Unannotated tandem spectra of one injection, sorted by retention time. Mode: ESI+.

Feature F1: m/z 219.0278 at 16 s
82.9983,0.13
84.0452,0.09
84.0789,0.15
101.0088,0.73
102.0095,0.18
111.0042,0.22
113.0084,0.19
119.0190,0.47
129.0040,1.00
130.0054,0.08
131.0008,0.17
131.0184,0.15
137.0293,0.11
143.0188,0.28
147.0135,0.52
148.0149,0.13
161.0315,0.23
217.0686,0.14

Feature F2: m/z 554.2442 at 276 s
86.0957,0.04
120.0818,0.02
159.0930,0.05
199.1765,0.02
211.1433,0.02
215.1388,0.03
227.1715,0.03
229.1549,0.03
500.2270,0.02
518.2228,0.09
519.2292,0.04
528.1901,0.02
536.2320,0.26
537.2432,0.07
538.2437,0.03
551.3171,0.02
552.2219,0.02
554.2458,1.00

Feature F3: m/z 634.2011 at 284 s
86.0973,0.07
120.0814,0.04
136.0765,0.03
159.0913,0.03
263.1409,0.04
484.2498,0.03
500.2164,0.03
518.2240,0.06
520.2662,0.04
534.2184,0.10
535.2205,0.04
536.1642,0.03
536.2359,1.00
537.2390,0.30
538.2324,0.09
554.2478,0.09
631.2726,0.03
631.3171,0.03

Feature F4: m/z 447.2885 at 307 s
95.0858,0.01
133.0996,0.02
147.1182,0.01
151.1108,0.01
253.1952,0.01
285.1802,0.02
427.2597,0.01
445.2476,0.03
447.2931,1.00

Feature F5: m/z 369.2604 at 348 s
95.0866,0.04
119.0864,0.04
131.0876,0.05
133.1027,0.06
159.1156,0.06
185.1311,0.06
213.1629,0.06
227.1797,0.04
254.2015,0.05
355.2620,0.13
369.2620,1.00

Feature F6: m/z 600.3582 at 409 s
559.3305,0.14
560.3370,0.05
575.2890,0.03
575.3270,0.04
577.3405,1.00
578.3453,0.39
579.3435,0.06
595.3520,0.14
596.3591,0.05

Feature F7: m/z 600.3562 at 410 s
559.3282,0.15
560.3373,0.03
575.3220,0.05
577.3412,1.00
578.3436,0.35
579.3438,0.06
595.3528,0.17
596.3521,0.07

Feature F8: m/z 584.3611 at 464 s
109.1019,0.03
279.2319,0.09
297.2449,0.03
543.3356,0.10
544.3345,0.04
545.3690,0.02
561.2805,0.03
561.3470,1.00
562.3496,0.39
563.3516,0.07
579.3602,0.19
580.3627,0.06

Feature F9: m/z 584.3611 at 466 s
123.1164,0.03
261.2206,0.05
279.2331,0.08
543.3309,0.11
544.3381,0.05
561.3486,1.00
562.2975,0.04
562.3507,0.41
563.3514,0.08
579.3627,0.19
580.3680,0.04

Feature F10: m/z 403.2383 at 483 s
174.0920,0.61
176.1081,0.15
187.0981,0.13
188.1069,1.00
202.1220,0.47
213.1131,0.34
214.1198,0.16
228.1382,0.70
229.1417,0.13
333.1577,0.16
345.1604,0.15
347.1756,0.22
359.1754,0.21
373.1906,0.94
374.1962,0.22
387.2084,0.20
388.2147,0.35
403.2391,0.63

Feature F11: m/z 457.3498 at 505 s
165.0912,0.12
177.0873,0.05
350.8603,0.05
457.3484,1.00

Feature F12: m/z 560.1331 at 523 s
223.0633,0.16
225.0592,0.15
356.0742,0.19
358.0690,0.13
359.0589,0.18
557.3774,0.12
560.1285,1.00

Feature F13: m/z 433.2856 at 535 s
188.1060,0.32
194.9954,0.08
202.1196,0.15
203.1204,0.24
214.1229,0.10
216.1373,1.00
217.1424,0.21
229.0022,0.09
231.1492,0.56
348.1865,0.09
375.2052,0.55
376.2132,0.16
377.2218,0.52
378.2276,0.09
416.2562,0.21
417.2569,0.09
418.2607,0.10
433.2853,0.79

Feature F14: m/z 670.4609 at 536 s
117.0910,0.06
389.2479,0.04
670.4581,1.00

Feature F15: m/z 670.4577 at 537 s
669.4576,0.12
669.9530,0.08
670.4567,1.00
670.8861,0.04

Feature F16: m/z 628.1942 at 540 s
73.0480,0.08
223.0629,0.55
224.0647,0.12
225.0432,0.17
266.9984,0.16
281.0524,0.18
285.0096,0.30
286.0089,0.08
297.0838,0.09
299.0626,0.38
300.0621,0.11
355.0695,1.00
356.0714,0.37
357.0674,0.15
359.0287,0.17
360.0312,0.08
371.0999,0.21
429.0881,0.10

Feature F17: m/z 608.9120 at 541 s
87.0460,0.44
91.0585,0.23
149.0496,0.17
168.0668,0.17
203.1266,0.21
223.0663,0.37
266.9979,0.28
285.0098,0.24
307.2222,0.20
355.0721,0.86
371.1015,0.48
588.3954,0.22
588.8919,0.17
605.4263,0.19
605.4736,0.26
606.4723,0.18
607.2905,1.00
607.3837,0.19

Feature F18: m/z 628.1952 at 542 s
73.0483,0.09
223.0632,0.58
224.0634,0.10
225.0435,0.24
266.9992,0.15
281.0510,0.19
285.0093,0.37
286.0103,0.10
299.0614,0.42
300.0631,0.11
341.0170,0.11
355.0704,1.00
356.0713,0.34
357.0678,0.20
359.0298,0.16
371.1016,0.23
372.1030,0.09
429.0890,0.09

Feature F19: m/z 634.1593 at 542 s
223.0637,0.16
224.0638,0.21
225.0598,0.36
227.0338,0.13
287.0075,0.31
299.0630,0.36
300.0583,0.15
301.0575,0.38
309.2798,0.15
355.0735,0.14
356.0695,0.23
357.0653,0.69
358.0660,0.43
359.0660,0.21
362.0236,0.21
373.1020,0.22
631.4398,0.23
634.1524,1.00

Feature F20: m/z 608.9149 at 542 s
87.0435,0.51
168.0645,0.25
203.1259,0.33
223.0617,0.22
285.0082,0.25
299.0622,0.26
355.0698,0.98
359.0367,0.20
547.2759,0.31
588.3851,0.23
605.4773,1.00
606.4322,0.29
606.4760,0.53
607.2933,0.95
607.3767,0.26

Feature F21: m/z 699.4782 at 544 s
117.0910,0.06
175.1337,0.03
699.4791,1.00

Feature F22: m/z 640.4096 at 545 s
87.0444,0.07
203.1282,0.05
617.4077,0.06
617.9115,0.03
638.4354,0.02
640.4117,1.00

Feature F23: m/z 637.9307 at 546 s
87.0449,1.00
417.2469,0.12
617.4116,0.39
617.9063,0.25
635.1496,0.21
635.4251,0.19
636.1594,0.17

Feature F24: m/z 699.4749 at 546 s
117.0882,0.04
175.1319,0.03
447.2960,0.05
699.4762,1.00

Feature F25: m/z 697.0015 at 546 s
175.1342,0.90
186.1261,0.64
313.2014,1.00
695.4226,0.65

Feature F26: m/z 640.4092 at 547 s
87.0443,0.13
341.1908,0.03
617.4036,0.05
617.9037,0.07
640.4111,1.00

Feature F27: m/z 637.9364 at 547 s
87.0447,1.00
145.0841,0.20
617.3997,0.52
617.9068,0.17
635.4205,0.19

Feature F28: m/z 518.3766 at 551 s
190.9021,0.03
249.0717,0.05
305.1304,0.32
306.1322,0.05
361.1940,1.00
362.1964,0.23
417.2549,0.59
418.2606,0.13
419.2499,0.03
473.3174,0.31
474.3280,0.09
515.3539,0.27
516.3632,0.08

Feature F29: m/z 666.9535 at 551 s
87.0448,1.00
200.1231,0.21
203.1289,0.44
533.3277,0.25
646.4314,0.56
646.9368,0.47
647.4291,0.21
663.4495,0.32

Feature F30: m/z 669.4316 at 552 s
87.0452,0.12
145.0849,0.02
399.2363,0.02
533.3313,0.02
646.4286,0.06
646.9189,0.02
647.4348,0.04
667.4548,0.02
669.4305,1.00

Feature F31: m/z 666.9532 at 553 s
87.0446,1.00
261.1675,0.22
646.4315,0.54
646.9276,0.30
647.4446,0.17
664.4437,0.24

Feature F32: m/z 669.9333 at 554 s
87.0452,0.14
203.1260,0.03
311.2900,0.03
646.4252,0.05
646.9313,0.11
669.9349,1.00

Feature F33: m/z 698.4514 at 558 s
80.9464,0.02
87.0440,0.10
149.0438,0.02
203.1278,0.03
223.0637,0.03
281.0502,0.02
285.0112,0.02
299.0610,0.06
341.0200,0.01
355.0688,0.08
359.0300,0.02
371.1025,0.04
429.0848,0.02
475.2846,0.01
675.4529,0.04
675.9539,0.04
676.4503,0.03
698.4528,1.00

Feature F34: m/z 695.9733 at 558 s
87.0444,1.00
145.0876,0.17
190.9031,0.15
203.1284,0.26
417.2391,0.16
675.4538,0.42
675.9493,0.16
676.4485,0.17
692.4733,0.17

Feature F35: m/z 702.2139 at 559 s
223.0608,0.12
266.9986,0.05
281.0487,0.08
285.0072,0.09
299.0606,0.11
341.0197,0.06
355.0705,0.27
356.0673,0.07
357.0702,0.07
359.0312,0.12
371.1050,0.10
429.0881,0.04
675.9524,0.08
698.4518,0.36
698.9553,1.00
699.4565,0.54
699.9557,0.19
700.4636,0.08

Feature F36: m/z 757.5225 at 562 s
117.0901,0.04
757.5228,1.00

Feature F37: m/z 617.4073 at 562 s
115.0755,0.08
184.8844,0.08
393.9652,0.10
455.9923,0.11
475.9915,0.12
477.9910,0.15
540.0080,0.33
558.0143,0.17
615.4182,0.07
615.4802,0.07
615.5836,0.50
617.4080,1.00

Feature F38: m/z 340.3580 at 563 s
88.0770,0.14
340.3575,1.00

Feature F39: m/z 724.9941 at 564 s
87.0456,1.00
203.1312,0.21
704.4697,0.25
704.9763,0.15
707.4614,0.09
721.4778,0.12

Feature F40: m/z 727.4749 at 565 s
87.0449,0.10
145.0859,0.02
158.9626,0.01
203.1270,0.02
417.2450,0.02
704.4694,0.05
704.9585,0.03
705.4794,0.02
705.9775,0.02
724.8137,0.05
725.1473,0.05
725.4888,0.05
725.8304,0.05
727.4727,1.00

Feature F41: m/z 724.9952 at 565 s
87.0444,1.00
203.1301,0.30
704.4713,0.23
704.9717,0.25

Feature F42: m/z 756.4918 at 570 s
87.0451,0.10
203.1285,0.04
204.1317,0.03
733.4828,0.04
756.4948,1.00

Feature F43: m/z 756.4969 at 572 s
87.0444,0.13
203.1318,0.04
319.2082,0.03
417.2435,0.02
669.4790,0.02
733.4881,0.03
756.4944,1.00

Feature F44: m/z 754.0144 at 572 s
87.0448,1.00
145.0875,0.15
175.1333,0.16
200.1210,0.16
203.1286,0.25
733.4982,0.26
733.9934,0.31
751.5034,0.15

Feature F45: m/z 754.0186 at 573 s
87.0436,1.00
203.1263,0.32
733.9988,0.38

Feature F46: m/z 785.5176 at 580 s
87.0455,0.11
90.9769,0.03
117.0913,0.02
145.0846,0.03
200.1194,0.02
203.1352,0.02
226.9540,0.03
229.1471,0.02
319.2094,0.02
762.5117,0.03
763.0324,0.02
782.1758,0.03
783.1864,0.04
783.5367,0.03
785.5192,1.00

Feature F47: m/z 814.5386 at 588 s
87.0447,0.22
200.1216,0.03
203.1293,0.05
226.9498,0.06
229.1445,0.02
261.1675,0.04
533.3239,0.03
791.5423,0.03
792.0386,0.02
812.0566,0.02
814.5346,1.00

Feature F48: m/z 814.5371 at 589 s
87.0450,0.15
99.0800,0.02
203.1276,0.05
226.9541,0.03
649.4112,0.02
814.5344,1.00

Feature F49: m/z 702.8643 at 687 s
90.9774,0.11
158.9630,0.26
226.9514,1.00
227.9542,0.05
294.9417,0.07
298.9720,0.04
362.9246,0.17
430.9117,0.05
699.4630,0.05
699.9738,0.04

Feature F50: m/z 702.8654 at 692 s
87.0448,0.09
90.9771,0.11
158.9641,0.47
162.9958,0.04
226.9510,1.00
227.9527,0.04
230.9827,0.05
294.9439,0.10
298.9707,0.07
355.0701,0.04
362.9271,0.15
430.9132,0.11
690.4594,0.06
699.4643,0.12
699.9644,0.07
700.4543,0.04

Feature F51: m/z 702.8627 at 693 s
87.0433,0.05
90.9784,0.05
129.9865,0.04
158.9643,0.41
226.9514,1.00
294.9378,0.04
298.9705,0.06
362.9278,0.18
430.9161,0.07
699.4583,0.08

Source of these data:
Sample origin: Mus musculus
Mass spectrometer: maXis
Preparation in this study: C18 reversed-phase UHPLC, Bruker maXis Impact QTOF, positive polarity LC-MS/MS.
Run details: method: C18 reversed-phase UHPLC, positive mode, maXis Impact
Title: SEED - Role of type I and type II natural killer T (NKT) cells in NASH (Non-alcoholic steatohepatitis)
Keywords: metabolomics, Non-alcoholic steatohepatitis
